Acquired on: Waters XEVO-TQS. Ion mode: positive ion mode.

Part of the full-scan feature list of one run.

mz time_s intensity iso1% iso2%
290.851 887 2.3e6 - -
260.577 887 2.2e6 - -
360.233 887 2.1e6 - -
290.915 887 2.1e6 - -
239.071 890 2.3e6 - -
431.983 890 2.2e6 - -
360.681 890 2.2e6 - -
274.530 890 1.8e6 - -
225.886 890 1.8e6 - -
247.008 894 3.4e6 - -
333.607 894 3.0e6 - -
120.214 894 2.7e6 - -
228.894 894 2.7e6 - -
286.947 894 2.0e6 - -
232.159 897 3.3e6 - -
372.842 897 2.2e6 - -
359.401 900 3.1e6 - -
279.074 900 2.6e6 - -
456.497 900 2.3e6 - -
226.014 900 2.3e6 - -
465.905 900 2.2e6 - -
345.000 900 2.0e6 - -
312.037 903 3.2e6 - -
336.679 903 2.7e6 - -
280.866 903 2.6e6 - -
432.175 906 2.8e6 - -
422.382 906 2.6e6 - -
345.576 909 3.3e6 - -
119.894 913 5.0e6 - -
402.156 913 3.7e6 - -
119.958 916 7.3e6 - -
371.050 916 6.7e6 - -
386.219 916 6.2e6 - -
314.981 916 5.8e6 - -
385.515 916 5.6e6 - -
401.644 916 5.3e6 - -
402.028 916 5.2e6 - -
190.555 916 5.2e6 - -
167.321 916 5.1e6 - -
343.784 916 4.8e6 - -
434.799 916 4.6e6 - -
119.702 916 4.5e6 - -
344.936 916 4.5e6 - -
119.830 916 4.5e6 - -
277.730 916 4.4e6 - -
401.708 916 4.4e6 - -
343.976 916 4.4e6 - -
343.911 916 4.2e6 - -
311.909 916 4.2e6 - -
402.220 916 4.1e6 - -
289.059 919 7.2e6 - -
385.579 919 7.0e6 - -
264.865 919 7.0e6 - -
314.917 919 6.9e6 - -
264.993 919 6.9e6 - -
385.707 919 6.9e6 - -
287.075 919 6.7e6 - -
265.185 919 6.7e6 - -
264.737 919 6.6e6 - -
301.860 919 6.4e6 - -
265.057 919 6.3e6 - -
336.935 919 6.0e6 - -
288.867 919 5.9e6 - -
290.787 919 5.9e6 - -
336.743 919 5.8e6 - -
167.257 919 5.8e6 - -
314.789 919 5.8e6 - -
120.022 919 5.8e6 - -
264.673 919 5.7e6 - -
314.661 919 5.7e6 - -
314.853 919 5.7e6 - -
330.214 919 5.7e6 - -
287.971 919 5.7e6 - -
350.760 919 5.6e6 - -
301.988 919 5.5e6 - -
120.086 919 5.5e6 - -
315.045 919 5.5e6 - -
330.854 919 5.5e6 - -
315.173 919 5.5e6 - -
336.999 919 5.4e6 - -
287.779 919 5.4e6 - -
289.123 919 5.2e6 - -
286.883 919 5.2e6 - -
302.820 919 5.2e6 - -
330.022 919 5.2e6 - -
288.739 919 5.2e6 - -
408.109 919 5.2e6 - -
287.203 919 5.1e6 - -
337.191 919 5.0e6 - -
301.732 919 4.9e6 - -
407.917 919 4.9e6 - -
337.127 919 4.8e6 - -
289.187 919 4.8e6 - -
264.609 919 4.7e6 - -
329.766 919 4.7e6 - -
287.011 919 4.7e6 - -
330.919 919 4.7e6 - -
336.807 919 4.7e6 - -
191.323 919 4.7e6 - -
302.052 919 4.7e6 - -
311.781 919 4.6e6 - -
350.952 919 4.4e6 - -
302.116 919 4.4e6 - -
408.045 919 4.4e6 - -
331.110 919 4.3e6 - -
375.082 922 7.5e6 - -
385.643 922 7.4e6 - -
374.762 922 7.2e6 - -
394.924 922 7.2e6 - -
374.890 922 7.2e6 - -
385.963 922 7.1e6 - -
386.155 922 7.1e6 - -
385.771 922 6.5e6 - -
385.899 922 6.4e6 - -
395.116 922 6.2e6 - -
315.109 922 5.9e6 - -
395.244 922 5.8e6 - -
287.907 922 5.7e6 - -
359.337 922 5.5e6 - -
288.995 922 5.5e6 - -
288.931 922 5.5e6 - -
288.675 922 5.4e6 - -
120.150 922 5.2e6 - -
395.308 922 5.1e6 - -
385.451 922 5.1e6 - -
289.251 922 5.0e6 - -
274.594 922 5.0e6 - -
401.772 922 4.9e6 - -
316.069 922 4.9e6 - -
288.803 922 4.9e6 - -
286.819 922 4.7e6 - -
407.981 922 4.7e6 - -
336.871 922 4.5e6 - -
329.894 922 4.4e6 - -
344.872 922 4.4e6 - -
119.766 922 4.3e6 - -
287.587 922 4.0e6 - -
316.005 922 4.0e6 - -
402.092 922 3.9e6 - -
422.958 922 3.9e6 - -
408.173 922 3.8e6 - -
408.237 922 3.6e6 - -
302.948 922 3.4e6 - -
287.843 925 7.4e6 - -
329.830 925 6.7e6 - -
288.099 925 6.6e6 - -
286.755 925 6.3e6 - -
394.668 925 6.1e6 - -
118.357 925 6.1e6 - -
287.715 925 5.9e6 - -
288.291 925 5.8e6 - -
117.589 925 5.8e6 - -
351.144 925 5.6e6 - -
386.283 925 5.5e6 - -
287.139 925 5.4e6 - -
288.227 925 5.3e6 - -
274.530 925 5.0e6 - -
286.947 925 4.7e6 - -
329.958 925 4.6e6 - -
351.080 925 4.6e6 - -
401.836 925 4.4e6 - -
351.016 925 4.0e6 - -
251.104 925 4.0e6 - -
394.540 925 3.8e6 - -
421.678 928 7.3e6 - -
330.086 928 4.4e6 - -
314.597 928 4.2e6 - -
337.767 932 7.5e6 - -
338.535 932 4.7e6 - -
373.674 935 7.7e6 - -
375.786 935 7.7e6 - -
374.570 935 7.5e6 - -
374.698 935 7.3e6 - -
375.018 935 7.1e6 - -
374.634 935 6.3e6 - -
375.274 935 5.2e6 - -
250.656 935 4.8e6 - -
250.976 935 4.8e6 - -
346.984 938 7.7e6 - -
212.125 938 7.6e6 - -
325.926 938 7.6e6 - -
347.048 938 7.2e6 - -
346.856 938 7.1e6 - -
346.600 938 6.9e6 - -
211.933 938 6.9e6 - -
375.146 938 6.8e6 - -
346.664 938 6.5e6 - -
347.112 938 6.4e6 - -
211.997 938 6.4e6 - -
346.728 938 6.4e6 - -
346.920 938 6.4e6 - -
212.253 938 6.0e6 - -
347.240 938 5.7e6 - -
346.792 938 5.4e6 - -
347.368 938 5.4e6 - -
345.576 938 4.6e6 - -
241.055 938 3.7e6 - -
240.927 938 3.6e6 - -
335.079 941 7.6e6 - -
334.759 941 7.5e6 - -
